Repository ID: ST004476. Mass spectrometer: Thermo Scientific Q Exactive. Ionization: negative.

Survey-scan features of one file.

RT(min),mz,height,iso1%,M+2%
13.85,96.939,2.7e6,-,-
13.85,96.999,1.4e6,-,-
13.87,196.895,3.3e6,-,-
13.87,277.033,9.8e5,9,-
13.90,96.970,2.9e8,0,1
13.90,194.946,5.9e7,0,2
13.90,78.959,5.3e7,0,1
13.90,176.936,2.5e7,0,2
13.90,292.923,1.8e7,1,2
13.90,390.900,4.8e6,1,4
13.90,156.991,2.7e6,2,-
13.90,158.925,1.6e6,-,-
13.90,488.877,1.5e6,-,-
13.93,216.928,3.3e6,-,-
13.93,178.972,3.0e6,3,-
13.93,314.905,1.6e6,-,-
13.96,174.947,2.2e6,-,-
14.14,140.012,1.0e6,-,-
14.43,168.043,4.6e6,4,1
14.43,280.035,2.1e6,6,2
14.45,242.080,1.2e7,8,1
15.16,119.017,1.9e6,-,-
15.21,94.981,6.4e6,-,-
15.89,196.895,1.7e6,-,-
16.04,292.923,1.2e6,-,-
16.54,232.902,9.5e5,-,-
16.55,236.861,1.1e6,3,-
16.56,194.946,5.2e6,3,7
16.57,114.980,2.4e6,2,-
16.57,192.957,1.1e6,-,-
16.58,158.970,4.3e6,-,-
16.58,137.996,1.3e6,-,-
16.58,294.903,1.3e6,-,-
16.58,292.923,1.1e6,5,15
16.60,156.991,1.2e8,-,-
16.60,254.968,2.9e6,8,14
16.62,158.989,8.8e6,5,-
16.62,236.918,1.4e6,-,-
16.62,220.887,1.1e6,-,-
16.62,157.994,5.4e6,18,8
16.63,141.072,1.2e6,-,-
16.63,140.962,1.7e6,4,-
16.64,278.929,2.8e6,-,-
16.65,141.071,2.2e6,-,-
16.65,294.960,1.8e6,-,-
16.65,360.932,1.6e6,-,-
16.65,276.949,1.5e6,6,-
16.66,75.008,1.1e6,-,-
16.66,119.017,1.6e6,-,-
16.66,298.931,1.5e6,-,-
16.67,106.041,1.8e6,-,-
16.67,262.955,6.0e6,-,-
16.67,220.944,2.3e6,-,-
16.67,336.971,2.1e6,11,15
16.67,376.963,1.5e6,-,-
16.68,196.983,3.2e6,5,8
16.68,442.935,1.1e6,-,-
16.68,141.069,2.8e6,-,-
16.69,146.966,2.1e6,-,-
16.69,418.974,1.0e6,-,-
16.69,240.992,9.6e5,-,-
16.70,302.947,1.7e6,-,-
16.70,119.017,2.5e6,-,-
16.71,238.994,1.1e7,-,-
16.71,344.958,4.1e6,-,-
16.71,176.983,1.7e6,-,-
16.73,278.986,6.1e6,7,7
16.73,204.970,3.2e6,-,-
16.73,360.989,5.9e6,10,7
16.73,426.961,2.8e6,-,-
16.73,89.024,1.7e6,-,-
16.73,352.945,1.2e6,-,-
16.73,384.950,1.2e6,-,-
16.73,380.934,1.0e6,-,-
16.74,286.973,2.7e6,-,-
16.75,106.041,1.8e6,-,-
16.76,140.962,5.6e6,-,-
16.77,141.068,1.5e6,-,-
16.78,508.964,2.3e6,12,-
16.79,142.996,6.0e6,-,-
16.79,78.959,2.0e6,-,-
16.79,122.022,1.7e6,-,-
16.80,179.038,8.8e6,6,-
16.80,119.017,8.2e6,-,-
16.80,143.991,4.4e6,-,-
16.81,368.976,2.9e6,-,-
16.82,328.984,9.7e6,-,-
16.82,260.975,3.7e6,-,-
16.82,442.992,3.2e6,-,-
16.82,450.980,2.0e6,-,-
16.82,94.981,1.9e6,-,-
16.83,142.996,6.2e6,-,-
16.83,282.957,3.9e6,-,-
16.84,106.041,1.7e6,-,-
16.84,78.959,1.6e6,-,-
16.84,94.981,1.5e6,-,-
16.85,140.964,6.4e6,-,-
16.85,598.954,1.1e6,-,-
16.87,140.963,8.6e6,-,-
16.88,142.996,5.6e6,5,-
16.88,78.959,1.3e6,-,-
16.88,568.985,9.5e5,-,-
16.89,106.041,1.2e6,-,-
16.90,181.009,3.1e7,-,-
16.91,140.965,4.7e6,-,-
16.91,142.996,5.9e6,-,-
16.91,78.959,1.1e6,-,-
16.92,141.070,8.3e6,-,-
16.92,532.982,1.7e6,-,-
16.93,182.013,1.6e6,-,-
16.94,223.126,1.4e6,-,-
16.94,329.987,1.0e6,-,-
16.95,142.996,5.7e6,-,-
16.95,78.959,1.2e6,-,-
16.96,106.041,1.1e6,-,-
16.97,116.972,9.8e5,-,-
16.98,680.958,1.6e6,-,-
16.99,614.985,1.5e6,-,-
16.99,658.975,1.5e6,-,-
16.99,486.007,9.4e5,-,-
17.00,119.017,3.7e6,-,-
17.03,106.041,1.3e6,-,-
17.03,140.965,5.6e6,-,-
17.04,119.017,3.3e6,-,-
17.04,223.124,1.2e6,-,-
17.05,140.961,4.8e6,-,-
17.05,222.911,1.4e6,-,-
17.07,512.986,1.2e6,38,-
17.07,623.982,1.1e6,-,-
17.08,410.987,1.3e7,-,-
17.08,428.022,2.0e6,-,-
17.10,141.071,1.0e7,-,-
17.10,223.129,1.4e6,-,-
17.11,141.069,9.5e6,5,-
17.11,304.848,1.1e6,-,-
17.12,122.023,1.1e6,-,-
17.12,116.972,1.2e6,-,-
17.13,306.019,1.2e6,-,-
17.13,78.959,1.0e6,-,-
17.13,305.189,9.6e5,-,-
17.14,180.088,1.2e6,-,-
17.15,223.127,1.7e6,-,-
17.15,586.973,1.6e6,-,-
17.15,528.966,1.3e6,-,-
17.16,140.963,1.0e7,-,-
17.18,106.041,1.3e6,-,-
17.18,127.001,4.7e6,-,-
17.18,545.972,1.2e6,-,-
17.18,373.010,1.1e6,-,-
17.19,141.017,1.2e9,5,-
17.19,263.012,3.4e7,-,-
17.19,493.994,1.5e6,-,-
17.19,291.007,1.4e6,-,-
17.19,446.964,1.9e6,-,-
17.19,880.045,1.1e6,-,-
17.21,364.960,2.9e6,-,-
17.21,727.018,2.5e6,-,-
17.21,574.993,1.4e7,13,-
17.21,738.999,9.8e6,23,4
17.21,509.021,8.3e6,13,-
17.21,533.991,3.8e6,-,-
17.21,127.997,3.0e6,-,-
17.21,686.017,2.7e6,-,-
17.21,591.024,2.3e6,23,-
17.21,780.000,2.0e6,30,-
17.21,822.004,1.8e6,-,-
17.21,750.980,1.7e6,29,-
17.21,762.960,1.4e6,-,-
17.21,698.499,1.3e6,-,-
17.21,342.979,1.2e6,-,-
17.22,305.023,2.6e8,9,2
17.22,387.026,1.6e8,11,2
17.22,469.029,8.1e7,13,-
17.22,345.015,3.6e7,-,-
17.22,633.035,2.4e7,-,-
17.22,715.038,1.4e7,-,-
17.22,492.990,1.1e7,-,-
17.22,552.035,6.9e6,-,-
17.22,903.005,4.6e6,-,-
17.22,553.011,4.3e6,16,3
17.22,225.024,3.3e6,-,-
17.22,668.977,2.1e6,44,-
17.22,657.497,1.7e6,-,-
17.22,791.981,1.3e6,27,-
17.22,961.046,1.3e6,-,-
17.22,873.983,1.2e6,-,-
17.22,986.009,9.9e5,-,-
17.22,427.018,1.8e7,-,-
17.22,832.982,1.4e6,-,-
17.22,594.989,1.3e6,-,-
17.22,862.002,1.2e6,-,-
17.22,209.004,1.2e6,-,-
17.22,635.040,1.2e6,-,-
17.22,645.516,1.1e6,-,-
17.23,778.991,1.1e6,-,-
17.23,739.500,1.1e6,-,-
17.24,798.043,1.7e6,-,-
17.24,926.965,1.3e6,34,-
17.24,850.022,1.3e6,-,-
17.25,223.020,2.6e8,7,-
